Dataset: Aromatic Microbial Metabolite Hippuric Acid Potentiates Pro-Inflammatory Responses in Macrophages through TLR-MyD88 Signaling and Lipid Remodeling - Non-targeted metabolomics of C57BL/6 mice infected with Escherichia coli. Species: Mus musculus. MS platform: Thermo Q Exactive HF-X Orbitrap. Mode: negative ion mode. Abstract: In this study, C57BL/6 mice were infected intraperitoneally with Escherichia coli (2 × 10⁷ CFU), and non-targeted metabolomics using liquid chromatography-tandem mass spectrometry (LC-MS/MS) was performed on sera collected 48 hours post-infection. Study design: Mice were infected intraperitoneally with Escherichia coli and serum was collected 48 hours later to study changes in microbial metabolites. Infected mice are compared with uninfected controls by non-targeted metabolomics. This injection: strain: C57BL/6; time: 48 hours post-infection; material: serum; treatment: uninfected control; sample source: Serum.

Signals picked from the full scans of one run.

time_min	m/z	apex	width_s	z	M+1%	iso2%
2.80	508.341	5.5e5	9	-	-	-
2.80	170.082	4.9e5	6	-	-	-
2.80	420.261	4.8e5	7	-	-	-
2.80	333.008	4.6e5	4	-	-	-
2.80	157.087	4.6e5	21	-	-	-
2.80	199.098	4.3e5	10	-	-	-
2.80	201.077	3.8e5	8	-	-	-
2.80	113.061	3.5e5	10	-	-	-
2.80	158.127	3.1e5	49	-	-	-
2.80	185.082	3.1e5	42	-	-	-
2.80	143.071	3.1e5	49	-	-	-
2.80	151.017	3.1e5	23	-	-	-
2.80	481.313	3.0e5	19	-	-	-
2.80	515.288	2.9e5	13	-	-	-
2.80	227.129	2.8e5	13	-	-	-
2.80	145.085	2.6e5	18	-	-	-
2.80	431.220	2.5e5	39	-	-	-
2.82	477.739	4.0e6	4	2	53	-
2.82	142.051	3.6e6	3	-	-	-
2.82	213.002	3.4e6	4	-	-	-
2.82	267.124	3.3e6	7	-	-	-
2.82	116.051	2.2e6	3	-	-	-
2.82	243.160	2.1e6	4	-	-	-
2.82	215.002	2.1e6	4	-	-	-
2.82	241.093	1.9e6	3	-	-	-
2.82	279.996	1.7e6	4	-	-	-
2.82	80.965	1.3e6	8	-	-	-
2.82	125.061	1.2e6	4	-	-	-
2.82	229.119	1.2e6	3	-	-	-
2.82	275.104	1.1e6	3	-	-	-
2.82	113.024	7.4e5	6	-	-	-
2.82	291.125	7.1e5	7	-	-	-
2.82	353.034	6.4e5	6	-	-	-
2.82	79.957	6.3e5	7	-	-	-
2.82	186.114	6.2e5	7	-	-	-
2.82	708.339	5.7e5	4	-	-	-
2.82	166.051	4.3e5	13	-	-	-
2.82	731.337	4.3e5	8	-	-	-
2.82	155.108	3.7e5	29	-	-	-
2.82	229.145	3.2e5	7	-	-	-
